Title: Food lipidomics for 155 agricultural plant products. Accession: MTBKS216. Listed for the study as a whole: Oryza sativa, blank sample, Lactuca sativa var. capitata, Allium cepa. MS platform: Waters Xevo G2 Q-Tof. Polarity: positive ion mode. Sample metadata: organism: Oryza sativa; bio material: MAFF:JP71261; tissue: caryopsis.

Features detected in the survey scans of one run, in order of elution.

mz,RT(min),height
276.179,0.05,8.8e2
225.115,0.06,1.0e3
263.208,0.06,6.7e2
130.158,0.06,6.8e2
244.159,0.07,1.1e3
288.174,0.07,9.3e2
115.076,0.07,1.0e3
182.188,0.07,8.6e2
267.229,0.07,7.9e2
251.184,0.07,7.8e2
220.122,0.07,7.6e2
285.170,0.07,6.7e2
223.095,0.07,6.2e2
205.086,0.08,1.2e3
245.141,0.08,9.7e2
187.099,0.08,8.9e2
253.180,0.08,8.9e2
267.157,0.08,1.2e3
185.117,0.08,1.0e3
215.126,0.09,6.1e2
246.175,0.10,7.7e2
211.098,0.10,8.1e2
213.152,0.10,7.8e2
223.169,0.11,6.7e2
271.193,0.11,6.0e2
139.053,0.12,1.1e3
274.166,0.12,8.6e2
391.282,0.12,8.2e2
183.140,0.12,1.1e3
288.187,0.12,7.4e2
229.108,0.12,6.0e2
167.111,0.13,9.7e2
269.173,0.13,7.5e2
197.004,0.13,6.5e2
130.161,0.13,6.2e2
125.098,0.13,7.8e2
195.100,0.13,6.9e2
255.120,0.13,7.5e2
269.138,0.14,1.4e3
301.167,0.14,5.9e2
300.174,0.14,5.9e2
171.152,0.14,1.2e3
190.962,0.14,9.4e2
209.119,0.14,9.1e2
243.124,0.14,7.4e2
245.138,0.15,9.5e2
255.195,0.15,7.0e2
195.137,0.15,1.2e3
257.139,0.15,8.4e2
197.155,0.15,8.2e2
239.164,0.15,7.5e2
165.092,0.15,6.4e2
255.125,0.16,8.0e2
297.162,0.16,9.4e2
217.105,0.16,6.2e2
190.958,0.16,1.1e3
267.141,0.16,1.1e3
288.181,0.17,1.1e3
209.114,0.17,7.8e2
237.155,0.17,1.2e3
205.087,0.18,8.1e2
151.096,0.18,6.0e2
302.203,0.18,5.9e2
244.153,0.18,9.7e2
141.094,0.18,8.4e2
221.153,0.18,6.5e2
195.142,0.18,6.4e2
246.143,0.18,6.3e2
195.101,0.18,5.9e2
272.144,0.19,7.4e2
181.124,0.19,6.1e2
127.077,0.19,5.9e2
171.148,0.19,1.3e3
169.122,0.19,8.9e2
269.140,0.19,8.8e2
190.959,0.20,1.1e3
101.061,0.20,7.0e2
262.170,0.20,6.1e2
193.123,0.20,8.4e2
111.082,0.20,6.7e2
139.050,0.20,1.2e3
246.174,0.20,1.1e3
185.118,0.20,8.0e2
195.140,0.21,9.7e2
243.122,0.21,7.7e2
325.200,0.21,6.5e2
260.149,0.22,1.2e3
165.093,0.22,9.2e2
156.111,0.22,8.3e2
121.040,0.22,6.0e2
203.052,0.23,6.2e2
239.128,0.23,1.0e3
223.132,0.23,8.3e2
209.118,0.24,1.5e3
250.179,0.24,1.5e3
293.129,0.24,1.3e3
223.094,0.24,1.2e3
246.168,0.24,1.1e3
241.143,0.24,9.5e2
271.156,0.24,8.2e2
144.987,0.24,7.8e2
256.157,0.24,7.1e2
253.144,0.25,1.6e3
269.248,0.25,1.5e3
167.108,0.25,1.4e3
253.181,0.25,1.2e3
153.093,0.25,1.2e3
227.201,0.25,1.1e3
249.108,0.25,1.0e3
283.149,0.25,9.9e2
309.168,0.25,9.8e2
265.107,0.25,9.7e2
279.122,0.25,7.9e2
885.242,0.25,7.5e2
283.113,0.25,7.3e2
239.096,0.25,6.8e2
245.142,0.25,6.5e2
125.062,0.25,5.9e2
269.135,0.26,1.5e3
295.153,0.26,1.5e3
213.113,0.26,1.4e3
311.146,0.26,1.3e3
209.080,0.26,1.1e3
237.153,0.26,1.1e3
199.171,0.26,8.7e2
197.152,0.26,8.2e2
181.087,0.26,8.1e2
187.099,0.26,7.9e2
137.098,0.26,7.7e2
360.147,0.26,7.4e2
253.106,0.26,7.3e2
295.186,0.26,7.0e2
302.196,0.26,6.8e2
241.105,0.26,6.6e2
125.097,0.26,6.4e2
227.124,0.27,1.7e3
140.068,0.27,1.4e3
267.153,0.27,1.4e3
141.092,0.27,1.3e3
119.091,0.27,1.3e3
195.103,0.27,1.1e3
237.114,0.27,9.0e2
217.106,0.27,8.6e2
271.191,0.27,7.7e2
255.125,0.27,7.4e2
351.175,0.27,7.3e2
281.179,0.27,7.2e2
133.089,0.27,6.5e2
107.072,0.28,1.5e3
170.086,0.28,1.3e3
215.128,0.28,1.3e3
194.112,0.28,1.2e3
323.146,0.28,9.9e2
223.099,0.28,8.7e2
293.143,0.28,8.5e2
101.058,0.28,7.6e2
199.175,0.28,7.1e2
184.103,0.28,6.7e2
240.159,0.29,1.5e3
349.197,0.29,1.4e3
117.092,0.29,1.2e3
255.129,0.29,9.9e2
188.071,0.29,9.7e2
203.056,0.29,8.4e2
281.133,0.29,6.8e2
114.093,0.30,7.1e2
187.132,0.30,5.9e2
170.132,0.31,1.5e3
229.107,0.31,9.0e2
187.095,0.31,6.5e2
268.105,0.32,1.8e3
295.159,0.32,1.1e3
260.159,0.32,7.0e2
264.132,0.32,6.7e2
193.145,0.32,1.4e3
251.182,0.32,1.2e3
207.141,0.32,1.2e3
173.119,0.32,6.9e2
277.143,0.33,1.3e3
253.140,0.33,1.2e3
269.175,0.33,7.2e2
203.127,0.33,6.1e2
256.159,0.33,6.1e2
171.103,0.34,1.3e3
880.287,0.34,8.3e2
169.123,0.34,8.2e2
199.098,0.34,7.9e2
263.164,0.34,6.4e2
867.203,0.34,5.9e2
201.114,0.34,1.2e3
246.177,0.34,8.2e2
391.287,0.34,7.6e2
260.150,0.35,1.6e3
200.168,0.35,1.5e3
151.110,0.35,1.0e3
237.146,0.35,9.4e2
199.171,0.35,9.3e2
181.124,0.35,7.8e2
243.121,0.35,6.1e2
213.151,0.36,1.1e3
